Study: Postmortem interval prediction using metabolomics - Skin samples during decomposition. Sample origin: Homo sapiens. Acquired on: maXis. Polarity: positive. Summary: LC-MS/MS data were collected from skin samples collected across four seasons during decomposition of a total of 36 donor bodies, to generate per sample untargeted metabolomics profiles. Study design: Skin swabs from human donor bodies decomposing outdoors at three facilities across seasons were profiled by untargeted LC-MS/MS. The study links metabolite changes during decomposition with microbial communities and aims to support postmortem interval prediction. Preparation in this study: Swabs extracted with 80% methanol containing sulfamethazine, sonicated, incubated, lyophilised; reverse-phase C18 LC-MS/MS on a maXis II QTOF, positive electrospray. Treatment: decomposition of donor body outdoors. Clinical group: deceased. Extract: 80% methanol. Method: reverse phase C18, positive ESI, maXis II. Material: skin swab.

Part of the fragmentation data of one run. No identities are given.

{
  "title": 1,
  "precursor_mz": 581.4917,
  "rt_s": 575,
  "msms": {"76.042": 306, "95.059": 249, "249.225": 390, "251.234": 364, "281.216": 310, "281.242": 524, "298.321": 260, "299.257": 475, "312.243": 360, "326.254": 999, "327.272": 272, "330.267": 421, "344.259": 325, "344.281": 295, "344.319": 264, "562.473": 234, "562.558": 314, "578.472": 578, "579.435": 479, "579.468": 306, "579.509": 356, "581.496": 536}
}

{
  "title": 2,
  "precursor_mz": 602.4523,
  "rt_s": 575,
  "msms": {"115.095": 845, "188.999": 824, "191.075": 690, "201.155": 463, "233.169": 618, "250.253": 587, "253.181": 433, "273.129": 669, "309.229": 453, "313.253": 597, "317.177": 999, "319.180": 463, "319.222": 597, "321.164": 443, "348.257": 907, "365.133": 680, "366.135": 628, "367.331": 577, "381.321": 525, "583.331": 453, "599.464": 711, "599.546": 433}
}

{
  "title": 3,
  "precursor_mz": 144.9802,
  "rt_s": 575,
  "msms": {"103.957": 199, "118.062": 251, "121.868": 162, "121.965": 999, "122.162": 41, "123.969": 225, "131.946": 125, "131.958": 166, "137.969": 111}
}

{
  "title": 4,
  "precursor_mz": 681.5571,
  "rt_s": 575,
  "msms": {"141.122": 47, "175.113": 45, "201.164": 52, "309.295": 39, "310.225": 53, "319.163": 41, "323.282": 57, "334.209": 36, "337.094": 120, "365.057": 34, "365.083": 46, "365.131": 384, "366.145": 109, "367.140": 97, "401.237": 79, "425.304": 34, "487.328": 35, "513.205": 39, "663.508": 43, "678.527": 36, "679.538": 147, "681.559": 999}
}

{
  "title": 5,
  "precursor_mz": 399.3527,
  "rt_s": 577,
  "msms": {"95.088": 835, "109.055": 999, "120.079": 540, "163.072": 835, "177.124": 786, "192.146": 344, "227.154": 917, "275.256": 770, "314.083": 360, "396.982": 344, "397.274": 639, "397.328": 868, "397.386": 868}
}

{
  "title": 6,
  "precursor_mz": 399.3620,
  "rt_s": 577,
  "msms": {"93.058": 161, "105.076": 152, "139.137": 37, "143.078": 131, "177.116": 165, "199.071": 128, "233.224": 131, "303.301": 244, "329.246": 128, "381.323": 58, "397.235": 85, "397.387": 100, "399.365": 999}
}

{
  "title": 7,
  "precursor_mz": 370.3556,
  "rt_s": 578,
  "msms": {"105.072": 222, "123.117": 260, "135.120": 142, "147.120": 417, "159.120": 233, "165.155": 168, "173.135": 218, "175.146": 230, "177.155": 203, "179.185": 115, "193.807": 100, "243.212": 195, "244.212": 279, "256.207": 184, "257.236": 184, "257.311": 103, "259.242": 145, "261.256": 260, "287.281": 149, "299.264": 207, "368.347": 207, "370.361": 999}
}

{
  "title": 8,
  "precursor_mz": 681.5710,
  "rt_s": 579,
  "msms": {"166.160": 51, "193.137": 58, "258.162": 46, "264.127": 58, "337.109": 236, "338.106": 276, "339.119": 84, "347.107": 46, "365.132": 516, "366.134": 58, "367.141": 64, "368.158": 50, "369.316": 47, "383.128": 51, "401.199": 49, "401.233": 53, "423.249": 50, "664.614": 50, "677.506": 77, "679.534": 118, "679.577": 91, "681.576": 999}
}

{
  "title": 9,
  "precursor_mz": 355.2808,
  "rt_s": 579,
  "msms": {"219.032": 129, "245.094": 129, "291.235": 162, "293.063": 154, "353.213": 95, "355.283": 999}
}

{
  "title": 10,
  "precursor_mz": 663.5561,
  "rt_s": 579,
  "msms": {"95.084": 999, "159.086": 362, "177.172": 355, "211.085": 413, "235.127": 347, "264.233": 347, "280.226": 514, "283.253": 434, "298.272": 449, "302.175": 333, "326.220": 391, "340.279": 477, "353.232": 340, "411.346": 311, "465.361": 340, "521.423": 376, "522.459": 398, "581.456": 333, "598.481": 500, "606.443": 340, "660.496": 311, "661.464": 477}
}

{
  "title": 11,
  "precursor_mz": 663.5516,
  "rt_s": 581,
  "msms": {"183.111": 45, "228.178": 23, "243.975": 35, "244.043": 35, "257.016": 32, "313.057": 22, "325.215": 28, "350.214": 26, "365.138": 25, "377.237": 23, "379.153": 20, "381.258": 23, "383.281": 30, "495.276": 32, "521.415": 26, "523.473": 22, "605.481": 28, "624.434": 23, "660.380": 29, "661.337": 21, "661.492": 31, "663.552": 999}
}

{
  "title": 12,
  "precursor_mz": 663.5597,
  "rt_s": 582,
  "msms": {"103.071": 28, "169.094": 19, "187.151": 17, "191.177": 18, "251.136": 43, "266.231": 25, "271.211": 21, "285.240": 18, "293.121": 21, "298.220": 17, "310.283": 29, "337.125": 30, "379.313": 29, "380.257": 19, "421.264": 21, "464.112": 27, "470.274": 20, "521.457": 26, "522.468": 21, "641.433": 28, "660.494": 21, "663.561": 999}
}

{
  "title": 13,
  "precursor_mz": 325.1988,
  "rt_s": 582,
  "msms": {"210.887": 187, "268.152": 133, "280.165": 190, "325.200": 999}
}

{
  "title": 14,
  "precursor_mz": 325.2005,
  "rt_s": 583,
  "msms": {"93.078": 167, "323.125": 127, "325.198": 999}
}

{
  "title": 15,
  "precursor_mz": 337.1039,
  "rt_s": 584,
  "msms": {"98.058": 11, "170.139": 9, "193.186": 7, "219.057": 20, "335.073": 8, "337.105": 999}
}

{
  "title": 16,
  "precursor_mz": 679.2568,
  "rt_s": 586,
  "msms": {"95.084": 118, "127.072": 100, "167.111": 71, "188.135": 91, "335.187": 95, "337.102": 553, "338.079": 69, "338.110": 198, "365.081": 286, "365.140": 999, "366.141": 115, "367.150": 81, "367.304": 82, "369.355": 74, "370.227": 76, "395.296": 69, "521.326": 71, "521.458": 142, "522.462": 109, "535.492": 99, "677.494": 171, "677.552": 72}
}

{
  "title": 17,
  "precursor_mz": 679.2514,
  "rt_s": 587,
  "msms": {"95.086": 121, "147.076": 115, "260.150": 104, "271.134": 102, "283.236": 89, "311.238": 121, "337.102": 916, "338.107": 430, "365.027": 83, "365.132": 999, "366.133": 378, "371.182": 127, "372.267": 115, "397.289": 93, "423.350": 98, "457.405": 123, "521.443": 123, "535.477": 115, "612.470": 89, "676.510": 129, "677.474": 117, "677.529": 95}
}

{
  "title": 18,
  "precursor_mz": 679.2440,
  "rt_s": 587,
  "msms": {"125.099": 52, "163.158": 76, "187.050": 60, "225.125": 55, "251.169": 74, "325.126": 62, "337.031": 52, "337.107": 737, "338.084": 139, "356.212": 65, "365.049": 62, "365.135": 999, "366.125": 251, "521.430": 120, "521.471": 110, "522.438": 63, "527.643": 52, "537.283": 55, "662.490": 73, "676.431": 52, "676.469": 53, "677.481": 164}
}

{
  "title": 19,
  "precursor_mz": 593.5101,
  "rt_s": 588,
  "msms": {"214.210": 51, "226.113": 53, "251.229": 54, "251.250": 38, "252.248": 46, "255.128": 34, "309.244": 33, "326.269": 94, "327.278": 46, "336.229": 35, "338.255": 62, "344.189": 35, "345.295": 41, "348.248": 36, "352.238": 53, "556.436": 38, "574.394": 35, "575.490": 43, "590.372": 54, "590.471": 289, "591.482": 184, "593.511": 999}
}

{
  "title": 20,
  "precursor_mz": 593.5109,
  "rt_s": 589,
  "msms": {"115.089": 24, "236.117": 17, "263.236": 19, "265.182": 22, "326.270": 88, "327.250": 19, "327.278": 27, "334.255": 50, "335.211": 23, "344.291": 44, "349.268": 35, "352.230": 38, "487.584": 18, "511.236": 21, "574.427": 30, "575.461": 23, "590.198": 20, "590.384": 32, "590.467": 218, "591.383": 32, "591.468": 186, "593.510": 999}
}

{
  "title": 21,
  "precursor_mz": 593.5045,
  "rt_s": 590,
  "msms": {"115.091": 66, "207.017": 33, "249.144": 25, "251.158": 31, "280.260": 33, "326.253": 26, "334.236": 51, "336.255": 27, "338.270": 27, "345.285": 26, "348.232": 45, "351.298": 36, "352.211": 41, "353.264": 59, "369.316": 53, "370.313": 40, "590.342": 31, "590.478": 355, "591.347": 74, "591.427": 120, "591.482": 191, "593.510": 999}
}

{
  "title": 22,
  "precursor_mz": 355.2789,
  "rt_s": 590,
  "msms": {"286.117": 67, "308.109": 112, "311.152": 139, "353.214": 67, "355.283": 999}
}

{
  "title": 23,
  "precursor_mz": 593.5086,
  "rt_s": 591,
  "msms": {"109.076": 29, "115.089": 43, "181.178": 24, "185.112": 25, "207.212": 16, "240.242": 19, "326.276": 19, "337.055": 17, "351.290": 40, "352.213": 16, "369.293": 16, "370.345": 17, "426.320": 23, "481.168": 19, "522.384": 21, "574.418": 21, "575.451": 28, "590.364": 26, "590.417": 50, "590.460": 107, "591.476": 115, "593.508": 999}
}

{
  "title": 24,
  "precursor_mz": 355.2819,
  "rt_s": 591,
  "msms": {"214.156": 160, "219.034": 190, "285.021": 151, "355.281": 999}
}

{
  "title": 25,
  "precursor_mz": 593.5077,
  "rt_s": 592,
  "msms": {"86.957": 19, "237.222": 29, "253.137": 23, "280.987": 17, "297.234": 16, "312.225": 17, "327.653": 21, "330.272": 21, "334.220": 22, "351.262": 28, "351.294": 32, "352.244": 15, "364.216": 25, "364.998": 17, "369.340": 20, "395.374": 23, "574.542": 18, "590.469": 104, "591.308": 31, "591.388": 24, "591.483": 67, "593.508": 999}
}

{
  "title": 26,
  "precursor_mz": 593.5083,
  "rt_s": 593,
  "msms": {"109.099": 14, "123.982": 17, "208.128": 23, "218.919": 20, "277.225": 16, "281.087": 18, "281.263": 17, "326.267": 16, "334.239": 14, "349.254": 29, "367.121": 19, "369.300": 16, "551.058": 16, "562.486": 16, "574.443": 20, "576.539": 23, "584.284": 15, "586.612": 14, "590.479": 44, "591.449": 20, "591.486": 23, "593.510": 999}
}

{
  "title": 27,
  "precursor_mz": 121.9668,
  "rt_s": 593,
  "msms": {"121.935": 74, "121.950": 372, "121.966": 999}
}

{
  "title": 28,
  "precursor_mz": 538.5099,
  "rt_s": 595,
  "msms": {"96.086": 223, "158.962": 100, "200.949": 302, "237.248": 133, "252.267": 308, "261.048": 187, "264.227": 118, "264.270": 664, "265.270": 112, "282.276": 347, "321.265": 148, "336.894": 127, "336.951": 148, "404.909": 241, "491.139": 121, "502.503": 115, "507.824": 112, "520.505": 999, "521.454": 178, "521.520": 223, "522.512": 136, "536.420": 118}
}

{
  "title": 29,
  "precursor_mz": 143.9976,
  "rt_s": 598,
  "msms": {"84.954": 174, "98.965": 137, "101.947": 120, "102.966": 132, "103.975": 110, "112.953": 112, "113.967": 120, "114.930": 140, "114.954": 297, "115.941": 67, "115.966": 458, "116.946": 115, "116.967": 262, "117.961": 100, "117.978": 67, "119.969": 135, "121.915": 80, "121.966": 999, "122.020": 269, "132.962": 254, "133.978": 232, "141.969": 62}
}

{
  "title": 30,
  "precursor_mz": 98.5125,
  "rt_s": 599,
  "msms": {"74.927": 365, "86.991": 320, "87.006": 999, "87.987": 506, "88.000": 480, "90.937": 224}
}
